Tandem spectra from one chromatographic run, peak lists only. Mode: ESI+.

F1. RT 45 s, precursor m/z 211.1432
VS over 50%	211.141
M 4 to 15%	86.095, 183.146, 170.064, 114.094, 114.057, 138.144, 154.075, 87.100, 135.091

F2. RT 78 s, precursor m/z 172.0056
VS over 50%	172.008
M 4 to 15%	153.995, 129.989, 127.044, 143.999, 141.091, 138.990, 84.957, 126.037, 129.061

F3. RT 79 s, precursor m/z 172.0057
VS over 50%	172.003
S 15 to 50%	153.990, 127.042
M 4 to 15%	150.017, 146.998, 120.980, 125.981, 86.096, 132.034, 169.056

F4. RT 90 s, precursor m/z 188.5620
VS over 50%	177.055
M 4 to 15%	121.962, 107.044, 146.057, 167.018, 140.032, 162.049, 84.094, 122.084, 148.974

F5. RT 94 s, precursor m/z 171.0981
VS over 50%	171.099
S 15 to 50%	84.958
M 4 to 15%	169.084, 126.033, 142.972, 87.096, 88.953, 125.984, 165.955
W up to 4%	150.015

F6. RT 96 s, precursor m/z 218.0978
VS over 50%	113.035, 122.039, 207.053
S 15 to 50%	161.068, 170.067, 153.017, 189.041, 95.022, 84.961
M 4 to 15%	110.968

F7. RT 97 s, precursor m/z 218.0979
VS over 50%	122.041, 113.035
S 15 to 50%	161.063, 170.069, 207.051, 104.030
M 4 to 15%	171.028, 208.055, 84.961, 171.078

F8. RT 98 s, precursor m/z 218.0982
VS over 50%	122.041, 113.035
S 15 to 50%	170.069, 161.064, 207.050, 189.040
M 4 to 15%	143.001, 104.028, 152.059, 144.081

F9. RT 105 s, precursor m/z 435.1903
VS over 50%	321.123, 339.133, 293.127
S 15 to 50%	179.059, 161.045, 189.045, 340.136, 171.033, 143.038, 207.056

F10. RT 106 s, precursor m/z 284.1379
VS over 50%	170.069, 218.099, 161.063
S 15 to 50%	115.074, 122.040, 207.051, 155.068, 261.066, 113.036, 171.030

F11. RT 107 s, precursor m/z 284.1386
VS over 50%	170.070, 218.098
S 15 to 50%	161.064, 189.043, 261.064, 115.074, 207.053, 155.066, 128.984, 122.040

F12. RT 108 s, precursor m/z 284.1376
VS over 50%	170.069, 218.098, 161.064
S 15 to 50%	115.075, 207.054, 155.068, 113.036, 189.043, 261.065
M 4 to 15%	243.055

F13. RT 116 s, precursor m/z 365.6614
VS over 50%	136.075, 145.059, 86.094
S 15 to 50%	165.055, 303.061, 185.126, 285.154, 197.102, 110.072, 155.071

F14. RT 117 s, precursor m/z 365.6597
VS over 50%	136.072, 145.057, 173.052, 182.083
S 15 to 50%	327.071, 284.153, 156.076, 185.128, 147.050, 261.154

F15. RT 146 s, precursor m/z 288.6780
VS over 50%	110.071, 116.069
S 15 to 50%	251.151, 223.153, 86.096, 178.133
M 4 to 15%	252.148, 138.066
W up to 4%	93.045, 174.067

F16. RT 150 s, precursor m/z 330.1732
VS over 50%	245.113, 120.079, 217.133, 268.165
S 15 to 50%	171.115, 130.048, 143.115, 246.124, 129.099, 148.059

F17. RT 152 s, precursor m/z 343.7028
VS over 50%	229.154
S 15 to 50%	142.097, 214.129, 169.108, 156.094
M 4 to 15%	112.086, 186.134, 230.156, 120.080, 127.086

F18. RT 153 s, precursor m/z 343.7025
VS over 50%	229.154
S 15 to 50%	142.097, 214.130, 156.094
M 4 to 15%	169.107, 120.080, 186.135, 230.157, 112.086, 127.086

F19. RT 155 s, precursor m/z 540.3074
VS over 50%	215.138, 200.139
S 15 to 50%	86.096, 228.133
M 4 to 15%	183.147, 155.117, 308.196, 216.139, 417.739, 316.185

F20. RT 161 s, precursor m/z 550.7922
VS over 50%	230.113
S 15 to 50%	136.075, 155.080, 235.143, 365.217
M 4 to 15%	217.133, 337.223, 231.115, 183.148, 263.139

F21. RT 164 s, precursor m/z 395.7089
VS over 50%	136.073, 229.154, 86.095, 120.080
S 15 to 50%	233.125, 127.086, 137.074, 155.078, 239.131, 261.123

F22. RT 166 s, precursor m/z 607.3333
VS over 50%	230.112
S 15 to 50%	136.075, 155.080
M 4 to 15%	185.165, 213.159, 231.115, 217.132, 183.148, 337.222, 365.217

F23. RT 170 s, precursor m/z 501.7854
VS over 50%	229.153, 136.075, 383.227, 185.164, 86.096
S 15 to 50%	213.160, 155.080, 399.202, 217.133, 245.127

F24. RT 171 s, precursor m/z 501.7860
VS over 50%	229.154, 185.164, 136.075, 86.096, 383.227
S 15 to 50%	213.159, 120.079, 217.131, 399.203, 230.157

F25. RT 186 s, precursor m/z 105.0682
VS over 50%	105.069
M 4 to 15%	103.058

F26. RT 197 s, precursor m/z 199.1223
VS over 50%	199.124
M 4 to 15%	121.078, 176.968, 144.079, 107.087, 171.099, 184.107, 95.029, 113.063, 174.971

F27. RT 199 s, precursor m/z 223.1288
VS over 50%	209.012, 191.001
S 15 to 50%	196.973, 207.037, 198.994, 210.008, 208.024, 149.106, 134.084, 149.007

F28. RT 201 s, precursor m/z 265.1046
VS over 50%	265.102
M 4 to 15%	79.058, 143.043, 203.105, 234.151, 195.048, 230.081, 168.018, 113.055, 223.185

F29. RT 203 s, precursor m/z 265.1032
VS over 50%	265.102
M 4 to 15%	233.128, 133.063, 225.124, 175.029, 193.077, 227.020, 150.060, 210.109, 235.904

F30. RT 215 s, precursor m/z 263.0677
VS over 50%	263.068
M 4 to 15%	223.057, 209.060, 132.010, 151.007, 208.077, 239.086, 232.081, 237.027, 154.069

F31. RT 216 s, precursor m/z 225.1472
VS over 50%	225.150
M 4 to 15%	176.048, 211.020, 204.087, 81.067, 143.063, 154.065, 105.069, 223.180, 86.095

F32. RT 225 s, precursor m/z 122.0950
VS over 50%	105.068
S 15 to 50%	122.097
M 4 to 15%	95.047, 119.017, 79.056, 104.054

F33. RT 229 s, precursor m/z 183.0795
VS over 50%	183.078, 105.032
S 15 to 50%	77.032, 159.971, 141.958
M 4 to 15%	151.061, 165.005, 154.139, 168.096, 165.165

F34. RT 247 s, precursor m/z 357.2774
VS over 50%	357.281
S 15 to 50%	175.145
M 4 to 15%	135.118, 215.181, 95.083, 105.070, 161.133, 107.088, 247.177, 262.180

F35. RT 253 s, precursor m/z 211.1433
VS over 50%	211.146
S 15 to 50%	98.062
M 4 to 15%	114.089, 138.122, 86.093, 119.001, 154.074, 184.153, 107.085, 146.991

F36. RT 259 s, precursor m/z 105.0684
VS over 50%	105.069
M 4 to 15%	103.055

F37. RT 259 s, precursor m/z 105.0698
VS over 50%	105.068
W up to 4%	103.042

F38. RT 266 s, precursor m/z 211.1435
VS over 50%	211.141
S 15 to 50%	86.095, 155.155
M 4 to 15%	183.150, 81.023, 204.849, 197.027, 151.075, 154.073, 177.157

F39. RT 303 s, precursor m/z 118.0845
VS over 50%	118.085
S 15 to 50%	76.931
M 4 to 15%	113.963, 107.029

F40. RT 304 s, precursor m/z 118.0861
VS over 50%	118.084
M 4 to 15%	112.999, 76.932, 104.935

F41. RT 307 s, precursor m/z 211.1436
VS over 50%	211.146
M 4 to 15%	86.097, 154.073, 114.092, 184.151, 115.095, 82.064, 156.935, 138.126, 169.980

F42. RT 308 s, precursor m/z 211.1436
VS over 50%	211.141
S 15 to 50%	183.148, 84.958
M 4 to 15%	86.096, 98.063, 154.074, 149.058, 153.075, 161.044, 165.956

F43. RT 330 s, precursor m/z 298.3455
VS over 50%	298.343
S 15 to 50%	243.924
M 4 to 15%	214.915, 264.043, 247.086, 251.966, 257.249, 215.990, 115.998, 225.262

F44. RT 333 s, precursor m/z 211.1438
VS over 50%	211.140
S 15 to 50%	114.091
M 4 to 15%	86.090, 189.081, 138.128, 183.151, 155.077, 195.125, 204.950, 139.129

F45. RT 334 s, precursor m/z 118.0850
VS over 50%	118.085
M 4 to 15%	76.927, 94.943

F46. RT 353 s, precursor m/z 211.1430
VS over 50%	211.140
S 15 to 50%	86.096
M 4 to 15%	154.074, 183.151, 98.062, 114.092, 167.156, 184.034, 189.083, 124.977

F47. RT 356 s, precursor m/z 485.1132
VS over 50%	485.117
M 4 to 15%	80.950, 201.022, 293.139, 228.045, 300.041, 414.969
W up to 4%	184.026, 239.997, 303.086

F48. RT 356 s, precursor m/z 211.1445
VS over 50%	211.146
S 15 to 50%	86.097, 98.061
M 4 to 15%	177.164, 154.070, 171.113, 87.097, 114.075, 80.056, 115.958

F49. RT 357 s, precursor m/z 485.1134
VS over 50%	485.119
M 4 to 15%	262.914, 225.045, 193.047, 421.925, 242.868, 401.053, 295.930, 180.987, 419.924

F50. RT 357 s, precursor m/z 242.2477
VS over 50%	242.244
M 4 to 15%	121.092, 229.938, 212.146, 179.005, 85.104, 197.014, 95.082, 114.090, 123.074

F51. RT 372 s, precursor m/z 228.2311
VS over 50%	228.229
M 4 to 15%	149.008, 131.001, 83.078, 86.060, 128.145, 84.087, 167.018, 181.098, 183.025

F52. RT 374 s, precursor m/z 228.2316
VS over 50%	228.229
S 15 to 50%	181.097, 211.044
M 4 to 15%	98.102, 149.037, 163.960, 200.092, 80.946, 161.969, 83.087

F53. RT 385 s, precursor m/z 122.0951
VS over 50%	105.069
S 15 to 50%	122.094
M 4 to 15%	103.051, 80.979, 79.054

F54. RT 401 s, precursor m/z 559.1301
VS over 50%	559.131
M 4 to 15%	285.004
W up to 4%	302.061, 223.063, 283.047, 226.033, 263.134, 210.119, 287.006, 226.059

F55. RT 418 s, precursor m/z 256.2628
VS over 50%	256.260
M 4 to 15%	196.912, 83.085, 129.101, 138.912, 81.071, 193.023, 76.930, 97.101

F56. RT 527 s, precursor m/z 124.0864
VS over 50%	124.086
M 4 to 15%	83.061

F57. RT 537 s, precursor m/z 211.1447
VS over 50%	211.141
S 15 to 50%	86.093
M 4 to 15%	155.151, 119.090, 140.146, 111.089, 98.062, 194.122, 114.090
W up to 4%	151.059

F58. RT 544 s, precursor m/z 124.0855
VS over 50%	124.086
M 4 to 15%	83.059
W up to 4%	106.071, 82.058

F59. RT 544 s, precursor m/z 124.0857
VS over 50%	124.085
M 4 to 15%	83.060

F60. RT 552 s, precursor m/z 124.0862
VS over 50%	124.085
W up to 4%	106.068

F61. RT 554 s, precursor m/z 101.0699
VS over 50%	101.070
M 4 to 15%	89.001, 98.008

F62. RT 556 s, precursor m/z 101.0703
VS over 50%	101.069
M 4 to 15%	98.006

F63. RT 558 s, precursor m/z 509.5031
VS over 50%	282.279, 254.250, 509.496
S 15 to 50%	271.272, 281.295, 299.307, 226.219, 253.260
M 4 to 15%	255.257, 192.013

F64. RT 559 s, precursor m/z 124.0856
VS over 50%	124.085
M 4 to 15%	83.057, 82.065, 108.045

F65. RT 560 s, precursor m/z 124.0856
VS over 50%	124.086
M 4 to 15%	106.074
W up to 4%	116.970, 83.060, 95.065

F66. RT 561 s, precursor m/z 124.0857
VS over 50%	124.086
M 4 to 15%	106.073
W up to 4%	83.057, 115.966

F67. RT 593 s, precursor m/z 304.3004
VS over 50%	304.302
S 15 to 50%	91.054, 212.235
M 4 to 15%	302.302, 302.171, 247.092, 261.896, 162.991, 107.963
W up to 4%	284.295

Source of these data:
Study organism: Homo sapiens
Instrument: maXis
Preparation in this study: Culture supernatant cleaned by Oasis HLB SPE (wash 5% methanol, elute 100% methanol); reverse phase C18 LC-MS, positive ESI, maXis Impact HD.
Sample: medium: reinforced clostridial medium; method: C18 reverse phase, positive ESI, maXis Impact HD; material: culture supernatant; extract: SPE, 100% methanol elution; strain: Propionibacterium acnes HL038PA1; setting: anaerobic
Title: HMP cultures full set
Tags: bacteria, cultures, gut
